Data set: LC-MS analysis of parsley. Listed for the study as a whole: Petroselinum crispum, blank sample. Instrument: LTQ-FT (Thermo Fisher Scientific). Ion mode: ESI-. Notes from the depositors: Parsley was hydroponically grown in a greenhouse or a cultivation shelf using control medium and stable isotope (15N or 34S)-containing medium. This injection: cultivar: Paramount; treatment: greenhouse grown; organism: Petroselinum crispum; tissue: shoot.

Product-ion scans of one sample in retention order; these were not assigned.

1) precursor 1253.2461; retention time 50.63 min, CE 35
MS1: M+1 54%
412.7466: 53
419.0815: 73
759.6198: 37
851.3623: 100
1046.3300: 61

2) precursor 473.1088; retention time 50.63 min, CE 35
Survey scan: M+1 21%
268.0903: 28
269.1015: 100
270.0729: 59
311.0609: 5
312.1246: 4

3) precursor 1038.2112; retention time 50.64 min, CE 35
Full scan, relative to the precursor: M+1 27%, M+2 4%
311.0816: 3
473.1765: 67
474.1694: 100
475.2023: 71
476.2730: 31
507.4498: 8
517.7212: 3
540.3267: 4
845.8317: 3
872.3383: 5
949.1265: 6
949.7775: 3
993.3931: 18

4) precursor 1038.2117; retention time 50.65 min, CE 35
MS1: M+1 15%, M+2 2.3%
432.2667: 5
473.1001: 69
474.1632: 98
475.1425: 100
476.2084: 34
518.7993: 3
545.0491: 5
546.2257: 6
563.0063: 4
873.5172: 3
898.8486: 3
992.7102: 8
993.7335: 12

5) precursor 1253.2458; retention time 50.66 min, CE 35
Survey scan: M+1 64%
523.3281: 42
605.0955: 18
646.9598: 24
1128.4552: 35
1209.3325: 100
1234.4897: 16

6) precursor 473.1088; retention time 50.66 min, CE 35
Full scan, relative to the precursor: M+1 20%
268.1530: 32
269.0746: 100
270.0728: 34
311.0632: 6
312.1670: 3

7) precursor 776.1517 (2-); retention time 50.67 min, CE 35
358.2998: 17
392.2475: 15
408.6137: 18
447.0757: 49
451.4559: 27
469.4406: 18
473.4671: 15
499.4796: 41
545.3438: 16
575.2330: 17
599.6080: 27
612.2231: 32
613.3080: 60
628.1979: 17
659.2887: 37
715.5880: 16
757.8553: 100
760.2851: 31

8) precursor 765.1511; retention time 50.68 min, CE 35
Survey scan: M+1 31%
298.8902: 3
617.3105: 4
618.0413: 13
676.9542: 7
678.1624: 100
691.6822: 8
705.1683: 5
721.1362: 6
722.0499: 10
730.3632: 3

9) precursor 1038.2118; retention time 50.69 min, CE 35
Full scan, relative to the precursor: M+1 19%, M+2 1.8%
473.1562: 63
474.1638: 100
475.1976: 91
476.2515: 36
563.3740: 10
947.7455: 3
949.7249: 5
989.3663: 4
993.5765: 17
1005.1334: 3

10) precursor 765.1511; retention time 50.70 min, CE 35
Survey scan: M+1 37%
406.1279: 4
495.1121: 3
618.1956: 32
635.1854: 6
636.1537: 15
677.4573: 42
678.2313: 100
729.3013: 5
747.2278: 7
748.1332: 12

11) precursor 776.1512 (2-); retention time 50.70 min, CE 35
269.0468: 18
299.3800: 17
399.1516: 28
451.1265: 38
456.2664: 41
459.5109: 45
547.7482: 22
558.3461: 15
577.3439: 15
580.6226: 29
595.0865: 40
596.2631: 49
599.1926: 65
600.2839: 35
605.2285: 19
613.0995: 24
614.3055: 61
639.4302: 24
657.3487: 30
690.1601: 22
709.3712: 53
715.5426: 17
739.4509: 40
745.6319: 100
748.0740: 26
755.9189: 15
757.1904: 30
959.6404: 22

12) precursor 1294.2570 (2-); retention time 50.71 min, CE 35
455.1994: 13
933.6532: 54
1118.7787: 37
1250.3381: 33
1273.5542: 36
1276.4263: 100

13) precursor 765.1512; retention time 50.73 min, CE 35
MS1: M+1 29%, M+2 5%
273.0339: 4
419.2792: 5
494.8756: 5
618.1343: 28
645.2427: 4
678.1329: 100
721.8400: 8
747.2676: 9
748.3857: 4

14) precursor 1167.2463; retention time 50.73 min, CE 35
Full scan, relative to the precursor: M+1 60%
473.1823: 19
474.0217: 6
605.1053: 96
606.2218: 100
648.4673: 10
649.6790: 3
915.4291: 5
1039.6655: 7
1079.8400: 3
1123.4373: 4

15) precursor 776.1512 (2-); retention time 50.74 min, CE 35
270.0940: 61
295.1436: 74
300.0103: 17
416.9033: 31
451.3994: 40
461.1575: 19
489.2221: 100
499.1997: 46
521.2552: 59
526.0920: 49
574.9715: 33
599.1613: 75
612.5713: 21
613.3876: 53
625.9870: 32
629.2906: 49
643.8387: 17
655.3397: 40
678.4086: 29
687.5636: 14
697.9009: 31
715.3770: 27
728.0466: 55
732.6115: 40
757.3925: 27
758.3773: 23

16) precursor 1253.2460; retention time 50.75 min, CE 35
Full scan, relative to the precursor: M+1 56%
587.0796: 57
634.4104: 78
640.3715: 44
660.3623: 43
716.6515: 35
974.9474: 100
1209.4414: 53
1232.5012: 34

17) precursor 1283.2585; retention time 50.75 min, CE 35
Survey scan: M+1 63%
555.5030: 25
564.3420: 25
565.2228: 31
812.3632: 28
925.2472: 21
1063.6229: 22
1127.3956: 100
1189.4524: 31

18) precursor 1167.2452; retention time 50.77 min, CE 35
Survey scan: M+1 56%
473.0648: 12
474.2262: 4
605.1142: 100
606.2281: 78
648.4008: 6
649.0347: 5
649.9873: 5
1123.4004: 5

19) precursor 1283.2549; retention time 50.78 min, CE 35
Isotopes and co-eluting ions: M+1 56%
475.3974: 55
719.0819: 88
755.5265: 78
1057.6376: 52
1103.1326: 100
1106.0562: 85

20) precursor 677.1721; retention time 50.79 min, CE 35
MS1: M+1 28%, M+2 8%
284.2275: 3
299.1165: 15
575.2304: 4
600.2590: 6
617.2452: 100
635.1249: 69
644.2374: 11
658.1627: 3

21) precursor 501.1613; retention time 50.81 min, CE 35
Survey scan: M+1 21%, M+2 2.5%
285.1259: 3
399.1546: 100
417.2082: 5

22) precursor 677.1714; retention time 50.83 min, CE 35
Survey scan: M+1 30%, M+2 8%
284.0693: 5
299.0709: 11
559.2943: 3
575.3059: 12
600.3063: 7
617.1631: 100
635.1056: 81
644.1893: 20
659.0603: 4

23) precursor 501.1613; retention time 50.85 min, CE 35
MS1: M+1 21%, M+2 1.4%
285.1685: 3
399.1404: 100
417.2030: 5

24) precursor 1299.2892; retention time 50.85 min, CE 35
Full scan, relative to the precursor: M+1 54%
592.3948: 40
605.3188: 100
879.2247: 38
1075.3904: 39
1168.5952: 25
1179.8423: 35
1211.4286: 59
1222.8601: 37
1254.5492: 74
1259.6885: 25
1266.2004: 30
1281.4570: 18

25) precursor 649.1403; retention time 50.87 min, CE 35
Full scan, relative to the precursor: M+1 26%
469.5350: 4
472.3215: 3
473.4095: 17
487.5131: 6
505.3647: 4
587.2825: 17
588.1635: 25
589.2037: 94
606.1066: 14
607.2566: 100
630.2789: 8
631.2047: 14

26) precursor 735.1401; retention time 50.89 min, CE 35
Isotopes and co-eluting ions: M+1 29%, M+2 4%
370.2877: 5
399.1845: 7
409.3446: 7
428.2236: 9
446.2385: 4
465.5010: 7
515.3901: 4
541.3514: 4
547.5817: 4
554.0235: 9
555.2634: 9
557.3192: 5
558.7147: 19
559.4606: 33
563.0497: 4
605.2093: 4
615.5049: 7
625.9814: 10
632.4951: 6
635.6026: 7
644.5756: 8
647.2604: 100
648.5762: 8
649.3617: 22
660.3679: 7
673.2532: 4
675.3757: 5
683.3610: 9
689.3074: 4
690.6625: 40
691.4193: 74
704.5004: 14
716.3305: 15
717.2272: 32
718.7190: 4
726.3486: 7

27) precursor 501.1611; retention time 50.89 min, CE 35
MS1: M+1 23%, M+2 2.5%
399.1293: 100
417.2198: 7

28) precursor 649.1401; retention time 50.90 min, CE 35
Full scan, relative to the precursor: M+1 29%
299.0625: 6
471.5323: 4
472.5476: 6
473.4344: 19
487.3914: 5
505.4028: 3
575.0601: 4
587.2448: 12
588.3519: 32
589.2175: 68
605.2198: 15
606.2361: 24
607.2115: 100
630.1445: 10
631.2450: 17

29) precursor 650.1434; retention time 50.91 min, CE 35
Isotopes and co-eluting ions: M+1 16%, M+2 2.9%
314.0718: 5
418.0511: 8
424.2063: 5
462.2939: 5
473.2242: 87
474.2017: 20
475.4999: 5
485.2609: 7
487.3984: 18
500.4502: 9
505.3654: 8
506.3032: 9
508.3507: 5
517.1784: 7
519.0838: 5
524.2190: 10
525.4213: 11
526.2046: 6
530.3050: 10
569.1625: 6
570.2924: 10
587.3246: 30
588.2933: 15
589.2542: 58
590.2678: 83
595.6059: 5
605.2421: 26
606.2383: 34
607.2385: 34
608.2922: 100
613.4567: 10
614.2206: 19
627.9595: 5
631.2249: 85
632.2645: 48
635.1107: 7

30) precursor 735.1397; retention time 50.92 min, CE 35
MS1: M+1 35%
397.4158: 4
399.2975: 3
499.2585: 4
506.3183: 4
508.9311: 3
537.3540: 3
553.2230: 4
557.1077: 3
558.2658: 4
559.3544: 28
563.2742: 3
564.3253: 4
567.1227: 8
615.4006: 8
645.2971: 6
647.2253: 100
649.0696: 5
689.2145: 5
690.7181: 30
691.3945: 71
699.3891: 8
704.3745: 7
705.3658: 4
716.3215: 12
717.3622: 14

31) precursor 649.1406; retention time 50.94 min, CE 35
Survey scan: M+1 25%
299.2062: 6
467.3036: 4
472.3293: 10
473.4308: 19
487.4146: 4
505.3767: 4
569.3151: 4
575.1462: 7
587.2818: 16
588.3271: 35
589.1814: 81
604.4774: 3
605.3727: 29
606.2972: 48
607.2335: 100
613.2874: 7
630.2886: 15
631.3190: 25

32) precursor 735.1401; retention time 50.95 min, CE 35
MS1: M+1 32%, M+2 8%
531.3941: 4
559.3961: 7
615.1526: 11
646.6710: 12
647.3005: 100
649.1728: 7
673.3995: 6
688.5239: 4
689.3482: 5
690.5854: 26
691.3812: 58
704.4055: 4
716.4374: 7
717.3128: 13

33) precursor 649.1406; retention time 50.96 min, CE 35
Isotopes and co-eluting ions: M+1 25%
236.1153: 5
293.2136: 6
299.2752: 7
311.2206: 11
381.1088: 6
415.2786: 5
448.3345: 5
464.3629: 5
466.3334: 5
469.3301: 5
473.2936: 93
474.4117: 21
475.2654: 6
487.4991: 11
500.2354: 7
505.6502: 16
525.4000: 15
563.2012: 19
564.5551: 5
574.8953: 10
576.3098: 8
587.1550: 11
588.0940: 23
589.1142: 14
590.1467: 100
603.4114: 10
604.4384: 8
606.4074: 11
607.2178: 14
608.2173: 88
614.3464: 16
619.5103: 5
620.5493: 10
628.0095: 5
631.3257: 64
632.3431: 79

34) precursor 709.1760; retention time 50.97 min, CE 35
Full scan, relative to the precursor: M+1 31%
545.1968: 100
563.1968: 11

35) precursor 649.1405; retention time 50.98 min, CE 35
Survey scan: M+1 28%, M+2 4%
295.2110: 7
299.1376: 8
356.1139: 11
404.1158: 9
417.1952: 14
442.2054: 6
468.1113: 5
473.2252: 100
474.4436: 26
475.5297: 6
487.3449: 20
488.2766: 14
491.1829: 7
500.4872: 8
505.3777: 15
518.1357: 9
518.9993: 5
525.1389: 5
563.9000: 7
571.3852: 7
573.1897: 6
587.3951: 21
588.3809: 29
589.1819: 28
590.2692: 58
597.6976: 8
602.5334: 8
605.2740: 8
606.2784: 27
607.2007: 30
608.2369: 64
613.1703: 8
614.2211: 7
627.8925: 15
631.2623: 49
632.3637: 33

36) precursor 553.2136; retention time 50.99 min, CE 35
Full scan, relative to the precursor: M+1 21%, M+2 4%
505.2608: 4
509.2322: 100

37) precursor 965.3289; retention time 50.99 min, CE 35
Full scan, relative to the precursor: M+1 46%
555.1904: 22
564.3232: 28
565.3745: 67
571.1690: 57
587.2141: 21
605.1575: 21
627.6069: 80
737.0926: 20
784.9301: 38
803.5074: 14
810.6671: 71
844.5401: 51
903.6303: 25
921.3821: 19
929.4021: 81
933.1481: 21
938.2144: 14
946.8094: 100
947.4910: 50

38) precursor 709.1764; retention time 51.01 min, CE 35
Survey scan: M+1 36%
545.1448: 100
563.1268: 11

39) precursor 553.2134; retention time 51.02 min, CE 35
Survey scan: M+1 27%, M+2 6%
399.2393: 9
505.3199: 4
509.3494: 100
534.3629: 4
535.4597: 8
538.2658: 6

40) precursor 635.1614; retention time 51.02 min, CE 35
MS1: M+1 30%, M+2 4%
284.0867: 23
299.1397: 100
341.0562: 7
473.1418: 5
491.2673: 12
503.1434: 3
533.2145: 6
575.1600: 34
593.1776: 32
599.3089: 4
616.3033: 3
617.3658: 13
